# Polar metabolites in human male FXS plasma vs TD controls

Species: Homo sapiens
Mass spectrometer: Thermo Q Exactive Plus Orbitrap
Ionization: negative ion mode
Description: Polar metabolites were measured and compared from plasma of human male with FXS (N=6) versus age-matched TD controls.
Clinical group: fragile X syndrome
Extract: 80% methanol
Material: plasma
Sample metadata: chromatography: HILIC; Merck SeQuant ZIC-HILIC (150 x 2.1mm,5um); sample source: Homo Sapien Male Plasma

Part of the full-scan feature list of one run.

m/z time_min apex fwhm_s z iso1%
176.082 9.45 6.7e4 7 - -
103.002 9.47 3.7e5 16 - -
162.077 9.47 8.5e4 10 - -
172.965 9.50 1.2e5 13 - -
140.034 9.50 9.0e4 63 - -
172.969 9.50 7.9e4 19 - -
228.915 9.50 6.7e4 52 - -
150.937 9.50 6.3e4 10 - -
311.902 9.50 2.5e5 85 - -
156.951 9.52 9.4e4 50 - -
175.953 9.52 7.9e4 52 - -
172.949 9.54 1.2e5 19 - -
175.024 9.54 8.1e4 30 - -
120.995 9.54 8.1e4 13 - -
234.933 9.54 8.0e4 20 - -
258.921 9.54 7.7e4 33 - -
212.937 9.54 7.1e4 20 - -
156.954 9.57 8.2e4 7 - -
154.959 9.57 7.7e4 43 - -
274.141 9.57 7.6e4 9 - -
92.024 9.59 7.8e5 7 - -
133.051 9.59 6.8e5 7 - -
82.028 9.59 5.9e5 9 - -
93.033 9.59 5.6e5 32 - -
108.019 9.59 5.5e5 7 - -
82.040 9.59 4.4e5 9 - -
124.050 9.59 4.2e5 7 - -
107.024 9.59 4.0e5 9 - -
194.939 9.59 3.4e5 105 - -
99.019 9.59 2.6e5 22 - -
94.003 9.59 1.9e5 7 - -
74.992 9.59 1.8e5 36 - -
120.019 9.59 1.7e5 9 - -
76.003 9.59 1.6e5 6 - -
134.071 9.59 1.6e5 6 - -
160.062 9.59 1.5e5 6 - -
166.061 9.59 1.5e5 7 - -
138.030 9.59 1.5e5 7 - -
72.992 9.59 1.5e5 17 - -
98.035 9.59 1.1e5 6 - -
115.014 9.59 1.1e5 4 - -
135.067 9.59 1.1e5 19 - -
137.046 9.59 1.1e5 6 - -
172.969 9.59 8.6e4 9 - -
126.019 9.59 8.3e4 10 - -
140.045 9.59 8.2e4 12 - -
153.030 9.59 7.9e4 16 - -
123.030 9.59 7.8e4 6 - -
165.077 9.59 7.7e4 6 - -
162.030 9.59 7.2e4 6 - -
144.019 9.59 6.4e4 6 - -
134.035 9.62 7.1e5 7 - -
172.062 9.62 3.4e5 7 - -
107.043 9.62 3.1e5 7 - -
149.046 9.62 2.7e5 7 - -
160.051 9.62 2.4e5 7 - -
150.030 9.62 1.8e5 7 - -
164.046 9.62 1.5e5 7 - -
162.078 9.62 1.2e5 6 - -
158.035 9.62 1.2e5 6 - -
178.061 9.62 1.2e5 6 - -
96.055 9.62 1.1e5 7 - -
185.046 9.62 9.4e4 4 - -
213.078 9.62 9.1e4 7 - -
126.055 9.62 8.8e4 108 - -
118.003 9.62 8.3e4 9 - -
172.051 9.62 7.4e4 6 - -
147.055 9.62 7.3e4 7 - -
203.057 9.62 7.2e4 6 - -
117.045 9.62 7.1e4 14 - -
191.093 9.62 7.0e4 6 - -
97.003 9.62 6.7e4 13 - -
342.000 9.62 6.8e4 6 - -
94.976 9.64 2.0e5 14 - -
163.024 9.64 2.0e5 17 - -
215.032 9.64 1.1e5 14 - -
236.988 9.64 1.1e5 12 - -
164.011 9.64 8.2e4 9 - -
122.043 9.64 7.1e4 7 - -
152.001 9.66 4.1e5 101 - -
95.012 9.66 8.5e4 12 - -
105.018 9.69 2.3e5 43 - -
165.018 9.69 2.2e5 19 - -
172.964 9.69 1.1e5 9 - -
221.012 9.69 2.0e5 13 - -
172.950 9.71 1.1e5 22 - -
142.980 9.71 9.2e4 25 - -
94.950 9.71 8.1e4 25 - -
372.866 9.71 8.0e4 49 - -
94.986 9.71 7.3e4 6 - -
401.070 9.71 6.9e4 7 - -
230.997 9.71 6.9e4 13 - -
343.066 9.72 7.0e4 12 - -
133.051 9.74 7.2e5 13 - -
200.093 9.74 1.4e5 16 - -
176.046 9.74 1.4e5 16 - -
155.035 9.74 1.2e5 16 - -
203.057 9.74 1.1e5 10 - -
95.012 9.74 7.7e4 14 - -
170.046 9.74 7.4e4 12 - -
